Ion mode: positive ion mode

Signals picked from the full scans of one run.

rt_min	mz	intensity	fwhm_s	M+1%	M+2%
13.66	542.188	3.0e1	8	-	-
13.67	987.510	2.3e1	4	-	-
13.69	534.288	1.8e1	5	-	-
13.69	641.119	1.4e1	3	-	-
13.69	154.967	1.4e1	7	-	-
13.70	165.986	2.0e1	5	-	-
13.71	145.954	2.4e1	5	-	-
13.71	834.608	2.0e1	5	-	-
13.72	340.360	2.7e1	6	-	-
13.73	277.216	3.9e1	5	-	-
13.73	537.201	2.9e1	3	-	-
13.73	917.504	1.8e1	3	-	-
13.73	526.405	1.5e1	5	-	-
13.74	422.381	1.6e1	4	-	-
13.74	443.322	1.3e1	4	-	-
13.76	417.239	6.9e1	21	-	-
13.76	338.272	1.3e1	6	-	-
13.77	742.466	6.3e1	3	-	-
13.77	781.362	3.1e1	5	-	-
13.77	145.960	2.4e1	10	-	-
13.78	747.422	5.4e1	10	-	-
13.78	186.976	3.0e1	4	-	-
13.78	100.011	1.6e1	6	-	-
13.78	223.993	1.6e1	4	-	-
13.79	525.375	3.2e1	3	-	-
13.79	782.354	1.8e1	6	-	-
13.81	340.350	4.3e1	7	-	-
13.81	748.413	3.0e1	4	-	-
13.82	563.389	5.4e1	5	-	-
13.82	781.353	4.2e1	3	-	-
13.82	280.267	2.6e1	8	-	-
13.82	473.338	1.8e1	4	-	-
13.82	491.166	1.7e1	5	-	-
13.83	563.396	6.2e1	9	-	-
13.83	243.885	3.5e1	6	-	-
13.83	263.240	3.2e1	6	-	-
13.83	113.966	2.1e1	14	-	-
13.83	782.328	1.7e1	5	-	-
13.83	778.344	1.3e1	4	-	-
13.84	790.579	2.1e1	5	-	-
13.84	452.398	1.7e1	3	-	-
13.84	142.990	1.5e1	3	-	-
13.85	418.240	1.7e1	11	-	-
13.86	702.526	1.7e1	5	-	-
13.86	496.434	1.3e1	4	-	-
13.87	337.276	5.6e1	10	-	-
13.88	256.923	1.5e1	3	-	-
13.89	145.956	3.2e1	11	-	-
13.89	115.965	2.9e1	19	-	-
13.89	408.365	2.1e1	3	-	-
13.89	378.361	1.4e1	3	-	-
13.91	140.996	4.2e1	30	-	-
13.91	113.015	3.6e1	14	-	-
13.92	111.522	5.4e1	6	-	-
13.92	491.169	3.2e1	2	-	-
13.92	100.011	2.2e1	24	-	-
13.92	385.304	1.4e1	3	-	-
13.93	245.881	2.1e1	5	-	-
13.93	510.444	1.4e1	4	-	-
13.94	424.386	1.4e1	5	-	-
13.94	186.980	3.4e1	12	-	-
13.94	101.072	2.1e1	5	-	-
13.96	243.884	5.1e1	6	-	-
13.97	243.888	3.8e1	5	-	-
13.99	617.412	2.7e1	3	-	-
13.99	182.966	3.4e1	4	-	-
14.01	113.965	2.1e1	8	-	-
14.01	570.454	1.5e1	5	-	-
14.02	399.278	1.8e1	4	-	-
14.03	143.961	5.4e1	14	-	-
14.04	143.962	6.4e1	19	-	-
14.04	241.881	2.3e1	4	-	-
14.05	186.977	3.8e1	4	-	-
14.05	839.548	1.3e1	6	-	-
14.06	184.986	6.7e1	29	-	-
14.06	790.591	1.5e1	4	-	-
14.06	634.422	1.4e1	3	-	-
14.07	263.238	6.6e1	9	-	-
14.07	115.966	2.6e1	13	-	-
14.07	284.912	2.1e1	5	-	-
14.07	557.140	1.5e1	2	-	-
14.08	355.287	4.7e1	9	-	-
14.09	245.229	2.9e1	5	-	-
14.10	243.886	5.2e1	10	-	-
14.10	165.986	1.3e1	12	-	-
14.10	182.961	2.9e1	6	-	-
14.10	244.884	1.4e1	8	-	-
14.11	113.016	3.4e1	7	-	-
14.13	142.992	1.3e1	8	-	-
14.15	338.152	4.2e1	3	-	-
14.16	339.145	3.0e1	3	-	-
14.16	269.073	1.8e1	6	-	-
14.16	261.223	7.1e1	6	-	-
14.16	123.118	1.9e1	5	-	-
14.17	374.306	3.9e1	5	-	-
14.17	332.143	3.1e1	7	-	-
14.17	334.146	1.4e1	4	-	-
14.18	101.072	3.0e1	10	-	-
14.18	435.071	2.1e1	5	-	-
14.19	333.154	6.7e1	4	-	-
14.19	618.422	2.0e1	4	-	-
14.20	109.101	2.1e1	6	-	-
14.21	807.365	3.2e1	5	-	-
14.21	417.241	2.8e1	4	-	-
14.22	269.090	2.5e1	8	-	-
14.22	145.952	1.4e1	5	-	-
14.22	382.688	1.3e1	8	-	-
14.24	336.262	5.7e1	6	-	-
14.24	833.302	1.7e1	5	-	-
14.25	182.964	2.8e1	5	-	-
14.25	100.013	1.7e1	5	-	-
14.26	551.424	6.3e1	9	-	-
14.26	765.390	4.1e1	5	-	-
14.26	243.889	2.6e1	5	-	-
14.26	537.186	2.2e1	3	-	-
14.26	514.399	2.0e1	9	-	-
14.26	574.377	1.6e1	4	-	-
14.26	552.410	1.6e1	3	-	-
14.27	806.385	5.9e1	7	-	-
14.27	815.387	5.3e1	9	-	-
14.27	766.384	3.0e1	6	-	-
14.27	489.351	2.9e1	7	-	-
14.27	668.390	2.6e1	6	-	-
14.27	186.984	1.9e1	3	-	-
14.27	1249.638	6.2e1	7	-	-
14.27	707.389	5.3e1	7	-	-
14.27	738.412	4.6e1	7	91	-
14.27	831.282	2.7e1	11	-	-
14.27	624.314	2.4e1	4	82	-
14.27	816.381	2.4e1	7	-	-
14.27	726.409	2.4e1	5	-	-
14.27	145.956	1.9e1	4	-	-
14.28	1251.644	5.4e1	5	53	-
14.28	667.379	5.1e1	6	-	-
14.28	386.193	4.3e1	7	-	-
14.28	487.347	4.0e1	4	-	-
14.28	868.308	2.2e1	4	-	-
14.28	628.352	2.2e1	5	56	-
14.28	1097.132	2.0e1	5	-	-
14.28	1733.880	1.3e1	3	-	-
14.29	581.390	5.6e1	3	-	-
14.29	814.378	5.1e1	4	-	-
14.29	513.390	4.9e1	3	-	-
14.29	386.186	4.2e1	7	-	-
14.29	750.415	4.0e1	5	-	-
14.29	561.329	3.6e1	5	-	-
14.29	807.391	2.9e1	6	-	-
14.29	798.524	2.5e1	4	-	-
14.29	253.185	2.3e1	4	-	-
14.29	895.422	2.2e1	5	-	-
14.29	338.287	2.1e1	4	-	-
14.29	1215.704	1.9e1	5	-	-
14.30	768.396	4.5e1	5	-	-
14.30	272.196	4.1e1	3	-	-
14.30	245.225	2.8e1	3	-	-
14.30	115.966	2.6e1	2	-	-
14.30	653.275	2.6e1	6	-	-
14.31	1009.517	1.8e1	4	-	-
14.31	654.424	1.3e1	3	-	-
14.32	966.534	4.1e1	4	-	-
14.32	635.416	3.9e1	7	-	-
14.32	893.453	2.4e1	4	-	-
14.32	665.420	1.7e1	5	-	-
14.32	573.387	6.2e1	6	-	-
14.32	355.281	5.0e1	9	-	-
14.32	653.790	1.3e1	4	-	-
14.33	672.424	6.1e1	6	-	-
14.33	1193.708	5.0e1	4	-	-
14.33	673.407	4.3e1	6	-	-
14.33	140.992	3.2e1	6	-	-
14.33	167.106	2.0e1	4	-	-
14.33	181.125	1.3e1	5	-	-
14.34	1250.641	3.1e1	4	-	-
14.34	113.015	2.5e1	6	-	-
14.34	356.297	1.6e1	3	-	-
14.34	299.197	1.6e1	6	-	-
14.35	142.992	2.0e1	7	-	-
14.35	570.448	1.5e1	5	-	-
14.35	636.421	1.5e1	4	-	-
14.36	581.387	5.2e1	3	-	-
14.36	536.180	3.0e1	3	-	-
14.36	284.906	1.5e1	4	-	-
14.37	145.955	3.0e1	4	-	-
14.37	566.558	1.5e1	5	-	-
14.38	143.962	5.4e1	15	-	-
14.38	466.439	2.3e1	4	-	-
14.38	619.417	2.2e1	3	-	-
14.38	613.212	1.9e1	7	-	-
14.38	233.159	1.6e1	3	-	-
14.38	579.195	1.4e1	3	-	-
14.38	184.988	6.3e1	21	-	-
14.38	1023.445	3.3e1	4	-	-
14.38	115.964	2.7e1	6	-	-
14.38	641.111	2.4e1	5	-	-
14.38	223.988	2.3e1	22	-	-
14.39	467.268	6.3e1	8	-	-
14.39	639.122	3.6e1	6	-	-
14.40	687.115	2.0e1	5	-	-
14.41	966.524	5.2e1	4	-	-
14.43	537.190	4.1e1	14	-	-
14.43	512.717	1.6e1	5	-	-
14.43	312.262	7.1e1	10	-	-
14.43	602.573	1.4e1	5	-	-
14.44	243.887	3.6e1	8	-	-
14.44	271.590	2.3e1	4	-	-
14.44	272.094	2.0e1	6	-	-
14.45	1021.440	7.0e1	10	54	-
14.45	600.395	1.5e1	4	-	-
14.45	377.320	1.3e1	7	-	-
14.46	312.266	7.0e1	4	-	-
14.46	422.384	2.8e1	7	-	-
14.47	578.193	4.1e1	9	-	-
14.47	140.997	3.6e1	15	-	-
14.47	503.722	1.4e1	6	-	-
14.47	101.508	1.3e1	11	-	-
14.48	156.990	1.4e1	5	-	-
14.49	338.349	2.3e1	5	-	-
14.49	580.216	1.8e1	4	-	-
14.49	145.959	2.0e1	3	-	-
14.49	101.011	1.5e1	7	-	-
14.50	506.257	7.0e1	15	-	-
14.50	270.597	5.2e1	11	-	-
14.50	352.320	5.1e1	5	-	-
14.50	112.517	3.9e1	25	-	-
14.50	101.068	2.6e1	4	-	-
14.50	144.979	1.3e1	10	-	-
14.51	302.976	6.0e1	6	-	-
14.51	493.212	2.2e1	5	-	-
14.51	600.412	1.7e1	3	-	-
14.51	594.598	1.5e1	6	-	-
14.52	1024.454	3.2e1	7	-	-
14.52	512.731	2.6e1	8	-	-
14.52	538.193	2.5e1	6	-	-
14.52	599.401	1.7e1	3	-	-
14.52	142.985	1.5e1	4	-	-
14.52	494.474	1.3e1	7	-	-
14.53	337.283	1.6e1	5	-	-
14.53	353.332	1.5e1	4	-	-
14.54	543.185	3.9e1	5	-	-
14.54	687.112	2.5e1	8	-	-
14.54	290.609	6.0e1	22	-	-
14.54	639.115	4.3e1	11	-	-
14.54	140.995	4.0e1	4	-	-
14.55	271.596	2.8e1	10	-	-
14.55	780.303	1.8e1	3	-	-
14.55	580.577	1.5e1	8	-	-
14.56	1023.462	6.0e1	6	-	-
14.56	542.192	5.0e1	10	-	-
14.56	947.519	4.7e1	10	-	-
14.56	536.177	3.0e1	4	-	-
14.57	968.551	4.3e1	5	-	-
14.57	503.218	3.9e1	8	38	-
14.57	484.272	2.5e1	3	-	-
14.57	291.112	2.4e1	12	-	-
14.57	269.096	1.9e1	13	-	-
14.57	545.182	1.6e1	4	-	-
14.58	987.514	5.6e1	22	-	-
14.58	512.230	5.0e1	8	-	-
14.58	521.221	3.7e1	14	-	-
14.58	1505.693	1.9e1	7	-	-
14.59	1019.469	2.4e1	3	-	-
14.60	641.117	3.4e1	6	-	-
14.60	115.965	2.7e1	14	-	-
14.60	245.880	2.3e1	4	-	-
14.60	948.514	2.1e1	11	-	-
14.60	1023.453	6.4e1	12	-	-
14.60	1022.465	4.3e1	12	-	-
14.60	503.227	3.5e1	6	-	-
14.60	989.523	3.4e1	10	-	-
14.60	685.114	3.2e1	6	-	-
14.60	988.508	2.6e1	6	-	-
14.60	450.256	2.4e1	7	-	-
14.60	540.690	2.3e1	10	-	-
14.60	145.956	2.1e1	9	-	-
14.60	640.105	1.5e1	5	-	-
14.60	783.325	1.5e1	3	-	-
14.60	284.905	1.4e1	6	-	-
14.61	182.967	2.9e1	5	-	-
14.61	100.012	1.9e1	22	-	-
14.61	618.603	1.5e1	7	-	-
14.61	712.205	1.3e1	7	-	-
14.63	536.189	3.2e1	5	-	-
14.63	245.885	2.2e1	4	-	-
14.63	504.215	1.4e1	4	-	-
14.63	693.176	1.3e1	6	-	-
14.64	949.539	2.2e1	12	-	-
14.65	182.964	3.0e1	4	-	-
14.65	352.321	5.5e1	6	-	-
14.65	1025.454	4.2e1	11	-	-
14.65	1019.446	1.7e1	4	-	-
14.66	578.198	3.4e1	15	-	-
14.66	433.231	2.7e1	4	-	-
14.67	639.317	5.5e1	5	-	-
14.68	668.342	5.8e1	6	-	-
14.68	660.284	3.7e1	5	-	-
14.68	589.245	3.6e1	4	-	-
14.68	367.619	3.3e1	6	-	-
14.68	186.977	2.8e1	4	-	-
14.68	112.520	2.6e1	5	-	-
14.68	550.519	1.3e1	3	-	-
14.69	989.518	3.2e1	8	-	-
14.69	1101.544	2.6e1	5	66	-
14.69	269.093	2.1e1	10	-	-
14.69	1141.539	1.6e1	5	-	-
14.69	684.148	1.6e1	9	76	-
14.70	588.246	4.2e1	6	-	-
14.70	367.626	3.7e1	4	-	-
14.70	724.366	3.5e1	5	-	-
14.70	284.914	2.5e1	8	-	-
14.70	588.736	2.1e1	3	-	-
14.70	582.221	1.6e1	5	-	-
14.70	970.582	1.4e1	7	-	-
14.71	243.884	4.5e1	4	-	-
14.71	291.615	4.4e1	3	31	-
14.71	968.540	4.3e1	3	-	-
14.71	636.301	4.1e1	5	-	-
14.71	520.470	1.3e1	6	-	-
14.71	271.098	6.4e1	5	42	-
14.71	579.193	1.4e1	5	-	-
14.72	726.476	6.2e1	6	-	-
14.73	580.203	2.6e1	9	-	-
14.73	580.575	1.7e1	3	-	-
14.73	182.190	1.7e1	7	-	-
14.74	685.110	2.7e1	8	-	-
14.74	524.509	1.7e1	8	-	-
14.74	662.650	1.3e1	4	-	-
14.74	839.508	1.3e1	4	-	-
14.74	101.506	1.3e1	3	-	-
14.75	140.996	4.7e1	9	-	-
14.75	290.612	3.4e1	9	-	-
14.75	687.128	2.8e1	7	-	-
14.76	513.232	2.1e1	4	-	-
14.76	542.194	5.3e1	4	-	-
14.76	543.194	5.0e1	4	-	-
14.76	582.222	2.1e1	3	-	-
14.76	566.551	2.0e1	4	-	-
14.76	592.579	1.8e1	5	-	-
14.76	522.492	1.6e1	7	-	-
14.76	534.506	1.4e1	5	-	-
14.77	508.280	2.9e1	3	-	-
14.77	480.450	2.2e1	2	-	-
14.77	417.250	1.5e1	6	-	-
14.77	927.230	1.4e1	7	-	-
14.77	453.767	1.3e1	6	-	-
14.78	536.520	1.9e1	9	-	-
14.79	184.985	6.5e1	4	-	-
14.79	1025.477	3.1e1	6	77	-
14.79	989.508	2.9e1	3	-	-
14.79	520.486	2.4e1	3	-	-
14.79	223.993	2.4e1	5	-	-
14.79	115.969	1.9e1	3	-	-
14.79	594.585	1.8e1	4	-	-
14.80	639.124	3.5e1	6	-	-
14.80	641.119	3.2e1	12	-	-
14.80	1025.458	3.1e1	5	-	-
14.80	732.435	2.7e1	4	-	-
14.81	538.202	2.5e1	8	-	-
14.81	990.532	1.9e1	7	-	-
14.81	632.596	1.8e1	3	-	-
14.81	596.604	1.8e1	8	-	-
14.81	536.189	1.7e1	3	-	-
14.81	144.981	1.6e1	3	-	-
14.82	271.094	5.6e1	4	-	-
14.82	354.333	4.9e1	8	-	-
14.82	851.523	2.8e1	6	-	-
14.82	743.445	2.7e1	5	-	-
14.82	604.574	1.7e1	6	-	-
14.82	874.525	3.8e1	5	-	-
14.82	550.534	2.3e1	5	-	-
14.82	536.511	1.8e1	3	-	-
14.83	270.596	3.0e1	4	-	-
14.83	580.580	2.1e1	5	-	-
14.84	270.099	6.8e1	9	-	-
14.84	509.420	4.9e1	5	-	-
14.84	527.429	3.8e1	5	-	-
14.84	182.962	3.6e1	9	-	-
14.84	142.993	2.4e1	7	-	-
14.84	165.995	2.2e1	4	-	-
14.85	1023.453	3.4e1	6	51	-
14.85	970.560	1.9e1	6	-	-
14.85	558.488	1.3e1	4	-	-
14.86	454.225	3.6e1	5	-	-
14.86	524.502	2.2e1	6	-	-
14.87	540.520	2.2e1	4	-	-
14.87	711.164	2.0e1	4	-	-
14.87	554.560	1.6e1	6	-	-
14.87	601.420	1.3e1	4	-	-
14.87	270.094	5.1e1	3	-	-
14.87	486.284	2.3e1	9	-	-
14.88	480.458	2.1e1	7	-	-
14.88	606.581	2.1e1	5	-	-
14.88	634.620	1.8e1	6	-	-
14.88	244.885	1.3e1	3	-	-
14.89	115.965	3.1e1	8	-	-
14.89	223.992	2.7e1	6	-	-
14.89	101.510	1.7e1	7	-	-
14.89	610.635	1.3e1	3	-	-
14.89	715.194	1.3e1	4	-	-
14.90	969.555	3.6e1	13	-	-
14.90	144.978	2.5e1	4	-	-
